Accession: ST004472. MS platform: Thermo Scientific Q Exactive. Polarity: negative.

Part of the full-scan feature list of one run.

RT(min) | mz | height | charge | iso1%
2.98 | 578.345 | 2.0e6 | 1 | 30
2.98 | 626.345 | 1.0e6 | 1 | 40
2.98 | 476.277 | 7.4e5 | 1 | 27
2.99 | 582.377 | 9.7e6 | 1 | 32
2.99 | 530.301 | 4.4e6 | 1 | 26
2.99 | 452.278 | 2.1e6 | 1 | 26
2.99 | 554.301 | 1.2e6 | 1 | 29
2.99 | 558.332 | 5.5e6 | 1 | 30
3.02 | 172.098 | 8.1e5 | 1 | 11
3.03 | 172.040 | 1.2e6 | - | -
3.04 | 224.067 | 1.2e6 | 1 | 12
3.05 | 179.038 | 8.6e5 | - | -
3.05 | 134.047 | 7.1e5 | - | -
3.05 | 71.013 | 3.9e6 | 1 | 4
3.05 | 119.017 | 1.7e6 | 1 | 4
3.07 | 197.808 | 1.8e6 | - | -
3.07 | 195.810 | 1.5e6 | - | -
3.07 | 199.805 | 8.4e5 | - | -
3.08 | 73.029 | 7.6e5 | - | -
3.12 | 85.999 | 1.6e6 | - | -
3.28 | 141.017 | 1.4e6 | - | -
3.32 | 218.103 | 1.6e6 | 1 | 10
3.45 | 254.981 | 2.1e6 | 1 | 7
3.47 | 864.574 | 9.5e5 | 1 | 53
3.47 | 179.038 | 7.0e5 | - | -
3.48 | 840.574 | 2.2e6 | 1 | 52
3.49 | 868.605 | 9.6e5 | - | -
3.51 | 816.574 | 8.8e5 | - | -
3.55 | 816.530 | 1.1e6 | 1 | 51
3.74 | 254.981 | 2.6e6 | 1 | 6
3.81 | 126.905 | 1.4e6 | - | -
3.90 | 158.061 | 2.1e7 | 1 | 11
3.91 | 144.045 | 3.0e6 | 1 | 11
4.06 | 129.055 | 1.5e6 | - | -
4.08 | 283.264 | 3.3e6 | 1 | 20
4.09 | 189.004 | 1.3e6 | - | -
4.14 | 89.024 | 1.0e6 | 1 | 5
4.14 | 117.019 | 9.0e5 | 1 | 6
4.16 | 255.232 | 4.2e6 | 1 | 18
4.24 | 293.175 | 5.0e6 | 1 | 18
4.25 | 329.152 | 1.6e6 | 1 | 19
4.25 | 248.997 | 9.8e6 | 1 | 10
4.29 | 101.024 | 2.8e6 | 1 | 4
4.35 | 202.090 | 1.2e6 | 1 | 10
4.35 | 157.123 | 9.6e5 | - | -
4.35 | 90.019 | 7.9e5 | - | -
4.36 | 121.029 | 7.1e6 | 1 | 8
4.36 | 87.009 | 4.7e6 | 1 | 4
4.36 | 148.040 | 8.6e5 | - | -
4.37 | 766.538 | 1.0e6 | 1 | 47
4.37 | 762.507 | 9.0e5 | 1 | 45
4.37 | 241.073 | 3.6e6 | 1 | 12
4.40 | 95.025 | 1.5e6 | 1 | 4
4.40 | 514.283 | 9.9e5 | 1 | 31
4.41 | 868.605 | 1.2e6 | - | -
4.41 | 844.562 | 1.1e6 | 1 | 51
4.42 | 71.013 | 1.2e6 | 1 | 4
4.43 | 864.574 | 1.3e6 | 1 | 52
4.43 | 840.531 | 1.3e6 | 1 | 50
4.46 | 816.531 | 2.8e6 | 1 | 48
4.46 | 840.575 | 2.7e6 | 1 | 50
4.56 | 85.999 | 7.8e5 | - | -
4.56 | 792.531 | 2.0e6 | 1 | 46
4.56 | 816.574 | 1.6e6 | 1 | 47
6.52 | 514.283 | 8.4e5 | 1 | 31
6.74 | 168.066 | 3.8e6 | - | -
6.76 | 150.056 | 1.2e6 | - | -
6.79 | 204.043 | 9.9e5 | - | -
6.86 | 293.176 | 1.8e6 | - | -
6.98 | 356.983 | 8.0e5 | - | -
7.07 | 193.979 | 2.9e6 | - | -
7.07 | 197.973 | 1.9e6 | - | -
7.08 | 195.976 | 3.8e6 | - | -
7.08 | 329.483 | 9.3e5 | - | -
7.08 | 70.946 | 3.2e6 | - | -
7.09 | 330.481 | 7.4e5 | - | -
7.10 | 72.943 | 2.3e6 | - | -
7.10 | 144.970 | 1.5e6 | - | -
7.13 | 355.984 | 7.3e5 | - | -
7.14 | 328.484 | 8.0e5 | - | -
7.17 | 461.249 | 8.2e5 | 2 | 59
7.18 | 885.548 | 1.5e6 | 1 | 54
7.18 | 100.004 | 8.2e5 | - | -
7.19 | 530.301 | 1.7e7 | 1 | 25
7.19 | 599.319 | 4.2e6 | 1 | 31
7.19 | 480.309 | 3.9e6 | 1 | 25
7.19 | 554.301 | 3.8e6 | 1 | 28
7.19 | 619.288 | 3.6e6 | 1 | 33
7.19 | 500.278 | 3.5e6 | 1 | 30
7.19 | 514.283 | 3.5e6 | 1 | 29
7.19 | 582.377 | 3.1e6 | 1 | 30
7.19 | 452.278 | 2.9e6 | 1 | 21
7.19 | 554.346 | 2.2e6 | 1 | 32
7.19 | 524.277 | 2.0e6 | 1 | 30
7.19 | 602.301 | 1.7e6 | 1 | 34
7.19 | 602.345 | 1.0e6 | 1 | 35
7.19 | 558.332 | 2.3e7 | 1 | 28
7.19 | 578.301 | 7.9e6 | 1 | 32
7.19 | 556.317 | 1.7e6 | 1 | 26
7.19 | 123.949 | 9.5e5 | - | -
7.19 | 524.298 | 9.5e5 | 1 | 28
7.19 | 476.278 | 8.2e5 | 1 | 30
7.20 | 89.969 | 1.9e6 | - | -
7.20 | 125.946 | 1.0e6 | - | -
7.21 | 87.972 | 2.7e6 | - | -
7.21 | 71.013 | 1.3e6 | - | -
7.21 | 140.976 | 4.3e6 | - | -
7.21 | 142.973 | 4.3e6 | - | -
7.21 | 301.982 | 1.0e6 | - | -
7.21 | 248.979 | 8.8e5 | - | -
7.21 | 303.979 | 8.2e5 | - | -
7.21 | 354.986 | 7.3e5 | - | -
7.24 | 124.991 | 3.1e6 | - | -
7.25 | 152.002 | 1.4e6 | - | -
7.29 | 94.925 | 8.1e5 | - | -
7.29 | 92.928 | 1.2e6 | - | -
7.33 | 160.842 | 2.2e6 | 1 | 2
7.33 | 197.807 | 1.9e6 | - | -
7.33 | 195.810 | 1.5e6 | - | -
7.33 | 231.992 | 9.9e5 | - | -
7.33 | 199.805 | 9.3e5 | - | -
7.33 | 164.836 | 7.4e5 | - | -
7.34 | 190.037 | 7.2e6 | 1 | 8
7.34 | 218.033 | 9.8e5 | - | -
7.34 | 134.894 | 8.2e5 | - | -
7.34 | 219.037 | 1.2e7 | - | -
7.34 | 221.034 | 3.9e6 | - | -
7.34 | 216.981 | 1.2e6 | 1 | 8
7.34 | 224.067 | 9.9e5 | 1 | 10
7.35 | 464.301 | 1.0e6 | 1 | 29
7.35 | 258.055 | 1.6e6 | 1 | 11
7.36 | 101.024 | 3.3e6 | 1 | 5
7.36 | 234.048 | 2.5e6 | - | -
7.36 | 122.975 | 1.1e6 | - | -
7.36 | 226.996 | 1.2e6 | 1 | 7
7.39 | 243.081 | 1.1e6 | - | -
7.39 | 236.045 | 8.8e5 | - | -
7.40 | 183.060 | 2.2e6 | - | -
7.40 | 154.062 | 1.0e6 | - | -
7.42 | 118.041 | 1.9e6 | - | -
7.43 | 136.051 | 1.7e6 | - | -
7.46 | 90.019 | 1.1e6 | - | -
7.48 | 98.024 | 2.1e6 | - | -
7.48 | 126.905 | 1.5e6 | - | -
7.48 | 208.061 | 1.2e6 | - | -
7.50 | 261.067 | 8.8e5 | - | -
7.58 | 279.038 | 2.2e6 | 1 | 10
7.64 | 246.056 | 1.7e6 | - | -
7.70 | 302.066 | 1.9e6 | 1 | 12
7.70 | 100.022 | 4.0e6 | - | -
7.71 | 144.012 | 4.2e6 | 1 | 6
7.71 | 243.062 | 1.0e6 | - | -
7.76 | 306.057 | 2.2e6 | 1 | 10
7.79 | 132.012 | 3.0e6 | 1 | 5
7.81 | 134.047 | 2.5e6 | - | -
7.82 | 329.085 | 1.9e6 | 1 | 12
7.83 | 326.110 | 2.2e6 | - | -
8.07 | 209.949 | 7.7e5 | - | -
8.11 | 89.024 | 1.1e7 | 1 | 4
8.11 | 92.034 | 2.6e6 | - | -
8.16 | 73.029 | 7.2e5 | - | -
8.20 | 103.040 | 7.4e6 | 1 | 5
8.38 | 189.040 | 3.9e6 | 1 | 8
8.45 | 151.026 | 9.3e5 | 1 | 6
8.72 | 254.080 | 1.5e6 | 1 | 9
8.72 | 281.098 | 1.2e7 | 1 | 10
8.72 | 303.080 | 7.2e5 | 1 | 12
8.73 | 218.103 | 4.2e7 | 1 | 10
8.73 | 437.213 | 5.2e6 | 1 | 21
8.80 | 124.984 | 7.0e5 | - | -
8.94 | 203.082 | 6.6e6 | 1 | 12
9.07 | 164.071 | 5.3e7 | - | -
9.07 | 147.045 | 2.1e6 | 1 | 1
9.09 | 165.074 | 5.3e6 | 1 | 4
9.09 | 160.061 | 2.1e6 | 1 | 7
9.21 | 349.080 | 1.4e6 | - | -
9.22 | 130.039 | 8.5e5 | - | -
9.23 | 146.966 | 3.7e6 | - | -
9.29 | 201.025 | 2.3e6 | 1 | 10
9.31 | 75.008 | 9.1e5 | - | -
9.32 | 130.039 | 9.6e5 | - | -
9.34 | 146.045 | 3.3e6 | 1 | 6
9.36 | 128.035 | 7.3e6 | 1 | 6
9.36 | 337.044 | 4.6e6 | 1 | 11
9.36 | 185.022 | 2.4e6 | - | -
9.36 | 187.072 | 2.0e6 | - | -
9.36 | 231.098 | 1.8e6 | 1 | 10
9.36 | 216.098 | 1.8e6 | 1 | 9
9.36 | 360.071 | 1.6e6 | 1 | 12
9.36 | 196.061 | 1.1e6 | 1 | 10
9.36 | 237.091 | 1.5e7 | 1 | 8
9.37 | 305.044 | 4.0e6 | 1 | 11
9.37 | 130.135 | 1.1e6 | 1 | 9
9.39 | 200.020 | 1.4e6 | - | -
9.40 | 199.969 | 1.3e6 | - | -
9.42 | 350.109 | 8.4e5 | - | -
9.43 | 165.019 | 1.3e6 | 1 | 9
9.45 | 130.134 | 2.2e6 | - | -
9.45 | 134.894 | 8.3e5 | - | -
9.47 | 159.029 | 1.3e6 | - | -
